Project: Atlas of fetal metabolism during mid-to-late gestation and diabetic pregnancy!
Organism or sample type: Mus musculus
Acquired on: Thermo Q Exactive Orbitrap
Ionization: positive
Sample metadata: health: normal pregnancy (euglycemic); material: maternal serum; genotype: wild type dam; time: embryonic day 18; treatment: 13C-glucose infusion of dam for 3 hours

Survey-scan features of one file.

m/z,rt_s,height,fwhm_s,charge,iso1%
300.1792,113,3.3e5,28,-,-
258.2697,113,3.0e5,28,-,-
227.1268,113,1.7e5,23,-,-
127.1115,113,1.7e5,38,-,-
226.1429,116,4.2e5,20,-,-
274.1639,116,3.7e5,20,-,-
441.3306,116,2.7e5,14,-,-
318.1898,116,2.6e5,17,-,-
185.1166,116,2.3e5,25,-,-
218.1379,119,3.9e5,11,-,-
143.1062,119,3.8e5,34,-,-
111.1168,119,3.5e5,17,-,-
167.1061,119,2.9e5,40,-,-
213.1589,119,2.8e5,11,-,-
140.1066,119,2.7e5,11,-,-
350.2392,119,2.3e5,23,-,-
225.1592,119,2.0e5,14,-,-
302.2443,124,4.1e5,23,-,-
280.3858,124,3.7e5,15,-,-
247.0528,124,2.3e5,18,-,-
311.3043,124,1.6e5,42,-,-
175.0894,124,1.4e5,342,-,-
197.0929,127,3.0e5,30,-,-
395.3618,127,2.8e5,15,-,-
342.3101,127,2.7e5,51,-,-
383.3253,127,2.2e5,51,-,-
229.0422,127,1.8e5,12,-,-
111.0804,127,1.4e5,21,-,-
313.3200,130,2.8e5,60,-,-
217.1540,130,2.4e5,39,-,-
201.1263,130,2.3e5,36,-,-
460.2805,130,2.2e5,15,-,-
137.0804,130,1.9e5,27,-,-
189.1309,130,1.6e5,64,-,-
176.1274,130,1.6e5,27,-,-
202.1064,130,1.2e5,48,-,-
223.1532,130,1.1e5,33,-,-
203.1269,130,1.1e5,55,-,-
220.1535,130,9.3e4,33,-,-
183.1122,133,1.4e5,33,-,-
386.3443,133,8.8e4,49,-,-
240.1586,133,7.6e4,12,-,-
156.1015,136,3.0e5,70,-,-
144.1014,136,2.6e5,53,-,-
143.0810,136,2.5e5,18,-,-
138.0909,136,1.4e5,18,-,-
251.0476,136,1.3e5,39,-,-
461.3357,136,1.2e5,37,-,-
131.0488,136,8.9e4,30,-,-
245.0371,139,1.6e5,18,-,-
518.3380,139,1.1e5,30,-,-
532.3530,139,1.0e5,30,-,-
192.0684,142,3.5e5,55,-,-
100.0758,142,3.2e5,33,-,-
367.3306,142,1.1e5,12,-,-
202.0524,142,1.1e5,34,-,-
181.0604,142,9.1e4,52,-,-
874.7802,142,6.2e4,24,-,-
190.0493,145,3.1e5,52,-,-
132.1016,145,2.5e5,36,-,-
86.0604,145,2.4e5,34,-,-
218.1744,145,2.3e5,33,-,-
282.3348,145,2.2e5,27,-,-
171.1201,145,1.3e5,61,-,-
207.1226,145,5.1e4,49,-,-
333.3333,148,8.3e4,24,-,-
203.1383,148,7.1e4,30,-,-
217.1063,148,6.1e4,87,-,-
385.3409,151,3.1e5,58,-,-
282.1567,151,1.3e5,34,-,-
432.2362,151,5.6e4,43,-,-
404.3256,154,3.3e5,22,1,29
332.3299,154,2.1e5,40,-,-
123.0182,154,1.5e5,16,-,-
124.0966,154,1.1e5,31,-,-
400.2426,154,1.0e5,141,-,-
175.0474,154,7.7e4,25,-,-
150.0579,158,3.5e5,34,-,-
609.3428,158,2.3e5,18,1,47
130.0860,158,2.1e5,34,-,-
154.0494,158,1.9e5,34,-,-
159.1123,158,1.5e5,40,-,-
136.0389,158,1.3e5,31,-,-
124.0522,158,9.3e4,22,-,-
402.3563,158,4.6e4,24,-,-
304.2986,161,4.0e5,40,1,27
160.0963,161,3.4e5,94,-,-
248.1102,161,1.7e5,52,1,25
176.0371,161,1.6e5,56,-,-
123.0912,161,1.3e5,25,-,-
123.0694,161,1.1e5,28,-,-
107.0703,161,6.7e4,24,-,-
273.0837,161,6.7e4,28,-,-
148.0963,161,5.5e4,37,-,-
201.1017,161,4.9e4,40,-,-
197.0567,161,4.5e4,12,-,-
262.1641,161,4.4e4,22,-,-
291.1904,161,4.2e4,37,-,-
434.3359,164,1.1e5,22,-,-
125.0707,164,8.3e4,110,-,-
210.1093,164,8.0e4,37,-,-
185.0973,164,4.6e4,22,-,-
425.3358,164,4.0e4,22,-,-
380.0855,167,2.9e5,62,-,-
190.0858,167,2.3e5,40,-,-
262.0231,167,2.0e5,47,-,-
147.0760,167,7.1e4,25,-,-
88.0760,167,7.0e4,15,-,-
167.0731,167,5.5e4,25,-,-
177.0653,167,4.4e4,28,-,-
225.1090,167,4.3e4,25,-,-
188.0913,170,3.1e5,59,-,-
116.0705,170,1.2e5,68,-,-
206.0842,170,1.2e5,18,-,-
220.1359,170,1.0e5,46,-,-
130.0648,170,9.3e4,53,-,-
178.0528,170,8.2e4,56,-,-
204.0685,170,8.0e4,65,-,-
297.1433,170,5.4e4,53,-,-
244.9967,170,5.4e4,34,-,-
210.0789,170,4.5e4,34,-,-
153.0148,170,4.5e4,34,-,-
350.1697,170,3.8e4,25,-,-
208.1900,170,3.0e4,182,-,-
158.0807,173,4.2e5,86,-,-
190.1068,173,3.6e5,153,1,9
192.1896,173,9.6e4,19,-,-
282.4080,173,8.5e4,12,-,-
212.1028,173,7.1e4,31,-,-
199.1071,173,4.5e4,25,-,-
139.0750,173,4.0e4,44,-,-
129.0656,173,3.4e4,35,-,-
232.1535,176,2.7e5,50,1,11
139.0498,176,2.6e5,34,-,-
231.1331,176,1.4e5,62,-,-
192.1315,176,1.1e5,31,-,-
271.0736,176,6.0e4,34,-,-
212.0834,176,5.3e4,34,-,-
121.0395,176,5.1e4,28,-,-
115.0502,176,4.5e4,22,-,-
194.1660,176,3.7e4,13,-,-
159.0911,176,3.5e4,19,-,-
185.1361,176,3.4e4,13,-,-
165.1130,176,3.0e4,136,-,-
142.0859,179,1.8e5,47,-,-
109.0318,179,1.1e5,28,-,-
85.0652,179,6.9e4,25,-,-
277.0631,179,3.8e4,34,-,-
242.0853,179,3.0e4,22,-,-
286.1022,182,3.0e5,35,1,12
168.0651,182,1.3e5,28,-,-
154.0605,182,1.2e5,38,-,-
212.0119,182,7.0e4,50,-,-
118.1226,182,5.6e4,31,-,-
180.0860,182,5.5e4,120,-,-
170.0806,182,4.7e4,50,-,-
274.1638,182,2.8e4,57,-,-
189.1229,182,2.6e4,41,-,-
219.0791,182,2.3e4,35,-,-
151.0610,185,2.3e5,38,-,-
219.0176,185,2.1e5,44,-,-
168.1014,185,2.0e5,38,-,-
113.0709,185,1.1e5,29,-,-
117.1022,185,6.9e4,31,-,-
128.0704,185,4.1e4,73,-,-
236.0441,185,3.7e4,41,-,-
240.1011,185,3.6e4,25,-,-
214.0468,185,2.9e4,25,-,-
377.1441,185,2.2e4,38,-,-
150.0546,185,2.1e4,16,-,-
169.0603,188,1.8e5,47,-,-
192.0649,188,1.0e5,38,-,-
221.0146,188,6.4e4,47,-,-
312.1288,188,3.0e4,32,-,-
178.0891,188,2.7e4,35,-,-
283.1026,192,1.9e5,38,1,13
276.1947,192,6.7e4,126,-,-
102.0551,192,4.8e4,41,-,-
122.0810,192,4.0e4,114,-,-
161.0997,192,2.1e4,41,-,-
217.1790,192,1.8e4,61,-,-
188.0700,195,1.7e5,35,-,-
244.0362,195,7.9e4,28,-,-
134.0808,195,7.8e4,50,-,-
237.1225,195,6.6e4,41,1,20
250.0440,195,3.4e4,19,-,-
157.0967,195,3.4e4,79,-,-
206.1125,195,2.8e4,29,-,-
222.0791,195,2.7e4,35,-,-
187.0959,195,1.8e4,29,-,-
224.0909,198,3.3e5,47,1,15
309.1432,198,1.6e5,38,1,17
228.0622,198,1.5e5,28,1,11
160.0752,198,9.0e4,38,-,-
276.1796,198,5.0e4,82,-,-
251.1380,198,4.1e4,35,-,-
228.2677,198,4.1e4,48,-,-
136.0753,198,3.4e4,60,-,-
246.0728,198,3.0e4,35,-,-
177.1115,198,3.0e4,92,-,-
